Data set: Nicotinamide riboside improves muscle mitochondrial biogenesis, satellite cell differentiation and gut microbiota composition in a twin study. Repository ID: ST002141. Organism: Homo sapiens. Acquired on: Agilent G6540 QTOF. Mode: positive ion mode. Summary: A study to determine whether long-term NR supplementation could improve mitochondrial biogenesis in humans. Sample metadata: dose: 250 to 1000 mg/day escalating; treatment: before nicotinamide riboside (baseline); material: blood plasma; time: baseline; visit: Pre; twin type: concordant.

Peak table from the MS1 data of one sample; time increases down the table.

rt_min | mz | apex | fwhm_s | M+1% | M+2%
2.19 | 697.341 | 1.3e3 | 4 | 33 | -
2.19 | 243.207 | 5.7e2 | 27 | - | -
2.19 | 300.204 | 5.2e2 | 8 | - | -
2.19 | 334.139 | 4.3e2 | 7 | - | -
2.19 | 398.376 | 4.3e2 | 5 | - | -
2.19 | 354.341 | 3.9e2 | 6 | - | -
2.19 | 515.412 | 3.9e2 | 11 | - | -
2.20 | 422.345 | 4.4e2 | 12 | - | -
2.20 | 532.438 | 4.1e2 | 6 | - | -
2.21 | 245.187 | 1.8e3 | 4 | - | -
2.21 | 541.448 | 8.3e2 | 7 | - | -
2.21 | 363.311 | 7.8e2 | 28 | - | -
2.21 | 498.258 | 6.7e2 | 4 | - | -
2.21 | 230.138 | 6.6e2 | 6 | - | -
2.21 | 318.182 | 6.3e2 | 3 | - | -
2.22 | 702.535 | 7.6e2 | 27 | - | -
2.22 | 154.099 | 6.1e2 | 6 | - | -
2.22 | 109.076 | 5.2e2 | 20 | - | -
2.22 | 202.180 | 4.0e2 | 16 | - | -
2.23 | 707.491 | 7.4e2 | 23 | - | -
2.24 | 290.286 | 5.2e2 | 9 | - | -
2.24 | 206.191 | 5.0e2 | 11 | - | -
2.24 | 209.163 | 4.0e2 | 11 | - | -
2.25 | 200.140 | 1.8e3 | 4 | - | -
2.25 | 271.094 | 1.6e3 | 3 | - | -
2.25 | 139.050 | 8.6e2 | 10 | - | -
2.25 | 226.181 | 8.5e2 | 12 | - | -
2.25 | 195.186 | 5.9e2 | 37 | - | -
2.26 | 452.277 | 8.5e2 | 4 | - | -
2.26 | 513.419 | 8.5e2 | 40 | - | -
2.26 | 159.065 | 6.1e2 | 4 | - | -
2.26 | 155.119 | 4.1e2 | 7 | - | -
2.26 | 85.028 | 3.9e2 | 4 | - | -
2.28 | 296.150 | 1.7e3 | 4 | 27 | -
2.28 | 234.221 | 7.3e2 | 11 | - | -
2.28 | 89.060 | 4.7e2 | 11 | - | -
2.28 | 283.174 | 4.4e2 | 6 | - | -
2.28 | 147.984 | 4.3e2 | 4 | - | -
2.28 | 372.274 | 4.1e2 | 4 | - | -
2.28 | 288.228 | 3.8e2 | 12 | - | -
